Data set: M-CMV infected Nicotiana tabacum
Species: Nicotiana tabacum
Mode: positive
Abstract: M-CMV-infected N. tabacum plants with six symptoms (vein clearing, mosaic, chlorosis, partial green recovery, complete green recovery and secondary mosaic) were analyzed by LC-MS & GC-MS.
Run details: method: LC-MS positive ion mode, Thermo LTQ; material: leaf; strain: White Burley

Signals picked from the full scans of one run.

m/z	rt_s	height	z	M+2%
773.5	365	9.5e3	-	-
841.6	365	9.1e3	-	-
909.7	366	3.8e4	-	-
839.7	366	2.8e4	-	-
785.9	366	2.8e4	-	-
997.6	366	2.6e4	-	-
923.8	366	2.4e4	1	-
849.8	366	2.2e4	-	-
765.2	366	2.0e4	-	-
894.7	366	2.0e4	-	-
888.7	366	1.9e4	-	-
757.5	366	1.8e4	-	-
926.6	366	1.7e4	-	-
922.8	366	1.4e4	-	-
938.0	366	1.4e4	-	-
606.7	366	1.2e4	-	-
645.7	366	1.1e4	-	-
691.6	366	1.1e4	-	-
974.4	366	9.7e3	-	-
444.6	366	8.9e3	-	-
721.7	366	3.6e4	1	21
825.5	366	2.9e4	-	-
537.7	366	2.3e4	-	-
717.6	366	1.8e4	-	-
914.0	366	1.8e4	1	-
838.4	366	1.6e4	-	-
750.0	366	1.6e4	1	-
688.8	366	1.5e4	-	-
946.1	366	1.5e4	-	-
654.5	366	1.4e4	-	-
868.8	366	1.4e4	-	-
791.1	366	1.3e4	-	-
659.9	366	1.3e4	-	-
774.0	366	1.3e4	-	-
429.4	366	1.3e4	-	-
858.9	366	1.2e4	-	-
720.7	366	1.2e4	-	-
947.8	366	9.5e3	-	-
601.6	366	8.7e3	-	-
695.2	367	3.0e4	-	-
104.1	367	2.7e4	-	-
433.4	367	2.7e4	-	-
911.7	367	2.4e4	-	-
889.7	367	2.2e4	-	-
891.2	367	2.0e4	1	-
690.0	367	1.8e4	-	-
439.4	367	1.8e4	-	-
789.5	367	1.5e4	-	-
441.5	367	1.2e4	-	-
530.4	367	1.1e4	-	-
991.6	367	1.1e4	-	-
861.2	367	1.1e4	-	-
685.0	367	8.6e3	-	-
409.7	367	4.9e4	-	-
426.3	367	4.5e4	-	-
454.1	367	4.2e4	1	-
265.1	367	3.8e4	1	-
620.7	367	3.3e4	-	-
873.5	367	2.8e4	-	-
621.3	367	2.3e4	-	-
823.9	367	2.2e4	-	-
697.6	367	2.1e4	-	-
603.6	367	2.0e4	-	-
778.6	367	1.9e4	-	-
153.2	367	1.8e4	-	-
733.7	367	1.5e4	-	-
297.3	367	1.2e4	-	-
528.3	367	1.1e4	-	-
725.7	367	9.9e3	-	-
704.8	367	9.0e3	-	-
828.5	367	4.2e4	-	-
961.7	367	3.4e4	-	-
879.9	367	2.8e4	-	-
618.8	367	2.1e4	-	-
919.7	367	2.0e4	-	-
567.5	367	1.5e4	-	-
556.8	367	1.4e4	-	-
973.2	367	1.3e4	-	-
459.3	367	1.0e4	-	-
482.0	367	1.0e4	-	-
407.8	367	9.7e3	-	-
881.4	368	2.7e4	-	-
440.4	368	1.7e4	-	-
593.8	368	1.4e4	-	-
916.7	368	1.3e4	-	-
889.9	368	1.3e4	-	-
728.7	368	9.6e3	-	-
711.0	368	9.2e3	-	-
909.4	368	3.1e4	-	-
689.7	368	1.8e4	-	-
617.4	368	1.4e4	-	-
375.9	368	1.4e4	-	-
856.7	368	1.3e4	-	-
979.2	368	1.2e4	-	-
950.1	368	1.2e4	-	-
954.5	368	1.1e4	-	-
659.6	368	1.1e4	-	-
869.5	368	1.0e4	-	-
906.0	369	4.9e4	-	-
907.3	369	4.6e4	-	-
629.5	369	4.2e4	1	-
792.9	369	1.9e4	-	-
985.4	369	1.2e4	-	-
949.4	369	1.0e4	-	-
977.9	369	8.8e3	-	-
795.7	369	4.3e4	-	-
742.7	369	4.0e4	-	-
627.7	369	3.4e4	-	-
980.2	369	3.0e4	-	-
741.7	369	2.2e4	-	-
392.4	369	1.0e4	-	-
990.8	369	9.3e3	-	-
652.5	369	8.9e3	-	-
786.5	370	2.1e4	1	-
551.6	370	1.7e4	-	-
569.7	370	1.2e4	-	-
785.7	370	9.8e3	-	-
847.9	370	9.3e3	-	-
662.6	370	8.3e3	-	-
959.8	370	2.3e4	-	-
987.8	370	2.0e4	1	-
568.7	370	1.8e4	-	-
878.0	370	1.5e4	-	-
936.8	370	1.3e4	-	-
587.2	370	1.2e4	-	-
606.6	370	1.1e4	-	-
324.5	370	1.0e4	-	-
760.4	370	9.5e3	-	-
908.4	370	4.3e4	-	-
586.3	370	4.1e4	1	-
904.8	370	3.7e4	-	-
886.8	370	3.2e4	-	-
160.4	370	2.4e4	-	-
878.8	370	1.6e4	-	-
930.8	370	1.1e4	-	-
732.7	370	1.1e4	-	-
666.5	370	9.2e3	-	-
910.5	371	2.1e4	-	-
824.6	371	1.7e4	-	-
984.8	371	1.3e4	1	-
625.5	371	1.1e4	-	-
757.7	371	1.0e4	-	-
682.5	371	9.2e3	-	-
651.7	371	8.4e3	-	-
982.2	371	3.5e4	1	-
882.3	371	3.3e4	-	-
865.5	371	2.5e4	1	-
979.7	371	1.9e4	-	-
891.8	371	1.9e4	-	-
683.6	371	1.7e4	-	-
388.3	371	1.3e4	-	-
954.7	371	1.1e4	-	-
179.3	371	9.7e3	-	-
686.4	371	8.9e3	-	-
687.6	371	8.4e3	-	-
301.3	372	1.7e4	-	-
998.7	372	1.6e4	-	-
624.5	372	1.3e4	-	-
783.5	372	1.2e4	-	-
854.5	372	1.1e4	-	-
658.5	372	1.0e4	-	-
760.7	372	1.0e4	-	-
942.0	372	8.9e3	-	-
240.0	372	8.8e3	-	-
698.5	372	8.1e3	-	-
639.7	372	4.0e4	1	-
911.5	372	1.7e4	1	-
902.8	372	1.5e4	-	-
419.2	372	1.4e4	-	-
920.7	372	1.1e4	-	-
759.8	372	1.0e4	-	-
754.6	372	9.0e3	-	-
230.4	372	8.9e3	-	-
861.7	373	1.7e4	-	-
705.9	373	1.7e4	-	-
193.0	373	1.3e4	-	-
593.8	373	1.2e4	-	-
653.6	373	1.2e4	-	-
915.1	373	1.1e4	1	-
573.9	373	1.1e4	-	-
807.2	373	1.0e4	-	-
409.3	373	2.8e4	-	-
864.8	373	2.4e4	-	-
684.4	373	1.6e4	-	-
999.6	373	1.5e4	-	-
947.7	373	1.3e4	-	-
763.0	373	1.3e4	-	-
997.9	373	1.1e4	-	-
722.1	373	1.1e4	-	-
390.7	373	1.0e4	-	-
300.4	373	8.9e3	-	-
583.8	373	8.5e3	-	-
445.3	373	8.3e3	-	-
636.6	374	3.8e4	-	-
710.8	374	2.5e4	1	-
981.2	374	2.5e4	-	-
206.1	374	1.5e4	-	-
866.8	374	1.3e4	-	-
950.5	374	1.2e4	-	-
626.5	374	1.1e4	-	-
552.6	374	1.1e4	-	-
941.1	374	1.1e4	-	-
787.8	374	9.6e3	-	-
849.6	374	9.0e3	-	-
594.3	374	4.5e4	1	-
872.8	374	3.1e4	-	-
810.4	374	2.3e4	1	-
957.0	374	1.1e4	-	-
955.5	374	8.8e3	-	-
809.5	374	8.5e3	-	-
599.7	374	1.8e4	1	-
771.6	374	1.5e4	-	-
950.8	374	1.5e4	1	-
892.7	374	1.5e4	1	-
890.7	374	1.4e4	-	-
838.6	374	1.4e4	-	-
924.8	374	1.3e4	-	-
429.5	374	1.2e4	-	-
725.9	374	8.7e3	-	-
742.5	375	4.2e4	1	-
767.8	375	3.0e4	-	-
747.8	375	2.9e4	1	-
909.9	375	2.2e4	-	-
703.6	375	1.8e4	1	-
793.7	375	1.5e4	-	-
922.7	375	1.4e4	-	-
850.8	375	1.2e4	-	-
642.4	375	1.1e4	-	-
819.9	375	8.2e3	-	-
764.5	375	3.3e4	1	-
906.9	375	2.0e4	-	-
865.9	375	1.6e4	-	-
870.8	375	1.4e4	-	-
789.8	375	1.3e4	1	-
876.8	375	9.1e3	-	-
935.6	375	8.6e3	-	-
885.7	376	4.7e4	-	-
844.9	376	3.4e4	-	-
839.8	376	2.9e4	-	-
637.6	376	1.9e4	-	-
848.7	376	1.6e4	-	-
659.8	376	1.6e4	1	-
948.7	376	1.4e4	-	-
837.7	376	1.3e4	-	-
758.7	376	1.2e4	-	-
889.6	376	1.2e4	-	-
326.2	376	1.1e4	-	-
820.7	376	1.0e4	-	-
828.6	376	9.9e3	-	-
896.5	376	9.7e3	-	-
734.0	376	9.6e3	-	-
860.9	376	8.7e3	-	-
840.6	376	5.1e4	1	29
835.6	376	3.0e4	-	-
632.5	376	2.9e4	-	-
908.1	376	2.6e4	-	-
638.6	376	2.6e4	-	-
699.3	376	2.1e4	-	-
812.1	376	1.7e4	-	-
991.9	376	1.1e4	1	-
740.6	376	9.4e3	-	-
738.6	376	8.9e3	1	-
895.9	376	8.6e3	1	-
898.6	376	8.2e3	-	-
141.1	377	2.9e4	-	-
937.8	377	1.6e4	-	-
756.7	377	1.4e4	-	-
444.3	377	8.2e3	-	-
186.8	377	4.7e4	-	-
953.9	377	3.0e4	1	-
538.3	377	1.2e4	1	-
949.5	377	1.0e4	-	-
734.8	377	9.9e3	-	-
868.5	377	9.3e3	-	-
817.8	377	8.5e3	-	-
880.3	378	4.7e4	-	-
698.4	378	1.8e4	-	-
865.1	378	1.7e4	1	-
605.8	378	1.4e4	1	-
312.5	378	8.5e3	-	-
577.7	378	8.3e3	1	-
863.1	378	1.7e4	-	-
200.9	379	3.7e4	-	-
294.7	379	8.3e3	-	-
139.1	380	2.7e4	-	-
93.0	380	5.1e4	-	-
204.1	380	4.4e4	-	-
187.0	380	3.8e4	-	-
202.1	380	2.8e4	-	-
105.0	381	1.9e4	-	-
324.2	381	1.0e4	-	-
394.6	382	1.1e4	-	-
97.8	382	4.6e4	-	-
298.0	383	1.0e4	-	-
231.2	383	8.6e3	-	-
105.9	384	2.7e4	-	-
295.9	384	1.4e4	-	-
219.1	384	9.8e3	-	-
297.1	384	9.2e3	-	-
203.1	384	3.7e4	-	-
295.1	384	2.4e4	-	-
305.2	384	2.2e4	1	18
217.1	384	1.9e4	-	-
303.5	384	1.7e4	-	-
94.1	384	1.2e4	-	-
300.1	384	9.9e3	-	-
239.2	384	8.7e3	-	-
200.1	384	2.7e4	-	-
272.2	384	1.1e4	-	-
309.0	384	1.1e4	-	-
165.0	385	2.4e4	-	-
294.3	385	1.1e4	-	-
211.0	385	1.4e4	-	-
286.3	386	1.3e4	-	-
232.1	386	1.1e4	-	-
254.1	386	8.6e3	-	-
246.1	386	8.3e3	-	-
212.1	387	1.3e4	-	-
188.1	387	1.7e4	-	-
186.1	388	4.5e4	-	-
179.4	388	2.4e4	-	-
233.2	388	8.4e3	-	-
212.9	388	2.2e4	-	-
193.2	388	1.4e4	-	-
196.9	390	4.2e4	-	-
286.1	390	9.5e3	-	-
184.1	390	3.2e4	-	-
162.2	391	1.5e4	-	-
310.0	391	1.2e4	-	-
194.0	392	2.2e4	-	-
95.6	392	4.3e4	-	-
92.0	392	9.0e3	-	-
303.5	396	1.1e4	-	-
209.2	400	1.5e4	-	-
95.2	403	8.8e3	-	-
96.2	405	3.9e4	-	-
195.2	409	2.3e4	-	-
210.0	411	2.9e4	-	-
303.5	411	1.8e4	-	-
162.1	443	8.5e3	-	-
